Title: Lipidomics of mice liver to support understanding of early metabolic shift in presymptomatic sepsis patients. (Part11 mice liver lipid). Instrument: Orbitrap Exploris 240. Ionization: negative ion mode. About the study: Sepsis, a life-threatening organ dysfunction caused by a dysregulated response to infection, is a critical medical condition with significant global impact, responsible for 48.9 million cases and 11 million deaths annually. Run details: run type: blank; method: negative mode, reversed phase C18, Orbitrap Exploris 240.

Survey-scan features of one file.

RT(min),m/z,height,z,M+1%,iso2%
17.24,286.922,2.5e4,-,-,-
17.25,912.788,4.1e4,-,-,-
17.25,790.775,3.2e4,-,-,-
17.25,641.845,2.5e4,-,-,-
17.25,361.872,2.5e4,-,-,-
17.26,610.816,2.6e4,-,-,-
17.27,856.766,3.9e4,1,68,-
17.27,696.783,3.8e4,-,-,-
17.27,552.857,3.1e4,-,-,-
17.27,546.909,2.8e4,-,-,-
17.27,400.927,2.7e4,-,-,-
17.27,518.823,2.5e4,-,-,-
17.28,803.831,3.2e4,-,-,-
17.28,563.836,3.0e4,-,-,-
17.28,359.875,2.9e4,-,-,-
17.28,205.840,2.8e4,-,-,-
17.28,394.853,2.7e4,-,-,-
17.28,384.897,2.7e4,-,-,-
17.30,381.958,2.8e4,-,-,-
17.31,712.838,3.8e4,-,-,-
17.31,628.873,3.1e4,-,-,-
17.31,646.786,3.1e4,-,-,-
17.31,436.894,3.0e4,-,-,-
17.31,274.982,2.9e4,-,-,-
17.31,830.761,2.8e4,-,-,-
17.31,501.858,2.5e4,-,-,-
17.31,709.837,2.5e4,-,-,-
17.32,766.785,4.7e4,-,-,-
17.32,350.928,3.6e4,-,-,-
17.32,575.863,3.3e4,-,-,-
17.33,780.824,3.7e4,-,-,-
17.33,453.867,3.6e4,-,-,-
17.33,561.840,2.9e4,-,-,-
17.33,664.828,2.7e4,-,-,-
17.33,369.903,2.7e4,-,-,-
17.33,848.812,2.7e4,-,-,-
17.34,586.812,3.3e4,-,-,-
17.34,242.898,2.9e4,-,-,-
17.34,286.922,2.8e4,-,-,-
17.35,239.950,3.6e4,-,-,-
17.35,298.156,2.5e4,-,-,-
17.36,654.799,3.6e4,-,-,-
17.36,274.960,3.1e4,-,-,-
17.36,605.845,3.0e4,-,-,-
17.36,520.839,2.9e4,-,-,-
17.36,247.890,2.5e4,-,-,-
17.37,624.862,4.2e4,-,-,-
17.37,778.813,4.0e4,-,-,-
17.37,762.771,3.7e4,-,-,-
17.37,342.969,3.3e4,-,-,-
17.37,475.175,2.5e4,-,-,-
17.38,229.921,2.9e4,-,-,-
17.38,334.897,2.8e4,-,-,-
17.38,217.866,2.7e4,-,-,-
17.39,614.832,3.7e4,-,-,-
17.39,876.821,3.0e4,-,-,-
17.39,239.067,2.9e4,-,-,-
17.39,244.888,2.6e4,-,-,-
17.39,306.937,2.5e4,-,-,-
17.39,673.834,2.5e4,-,-,-
17.40,232.932,2.9e4,-,-,-
17.40,520.872,2.7e4,-,-,-
17.42,418.916,3.0e4,-,-,-
17.43,488.886,4.5e4,-,-,-
17.43,651.876,3.5e4,-,-,-
17.43,424.833,3.0e4,-,-,-
17.44,747.805,4.0e4,-,-,-
17.44,317.892,3.3e4,-,-,-
17.44,664.828,2.9e4,-,-,-
17.44,461.116,2.5e4,-,-,-
17.45,227.495,3.2e4,-,-,-
17.45,867.808,3.2e4,-,-,-
17.45,271.007,3.0e4,-,-,-
17.45,746.792,2.9e4,-,-,-
17.46,757.835,4.5e4,-,-,-
17.46,784.829,3.2e4,-,-,-
17.46,918.808,2.7e4,-,-,-
17.46,805.624,2.5e4,-,-,-
17.47,722.786,4.9e4,-,-,-
17.47,518.823,2.7e4,-,-,-
17.48,340.899,2.9e4,-,-,-
17.48,830.760,2.9e4,-,-,-
17.48,307.923,2.9e4,-,-,-
17.48,682.820,2.7e4,-,-,-
17.48,583.118,2.7e4,-,-,-
17.49,725.816,3.6e4,-,-,-
17.49,632.807,3.1e4,-,-,-
17.49,657.888,3.1e4,-,-,-
17.49,857.778,2.9e4,-,-,-
17.49,565.281,2.6e4,-,-,-
17.49,282.941,2.4e4,-,-,-
17.50,629.828,3.3e4,-,-,-
17.50,227.967,3.0e4,-,-,-
17.50,303.939,2.5e4,-,-,-
17.51,712.838,3.6e4,-,-,-
17.51,586.812,3.3e4,-,-,-
17.51,207.837,2.9e4,-,-,-
17.51,312.875,2.7e4,-,-,-
17.51,908.775,2.7e4,-,-,-
17.53,664.827,4.2e4,-,-,-
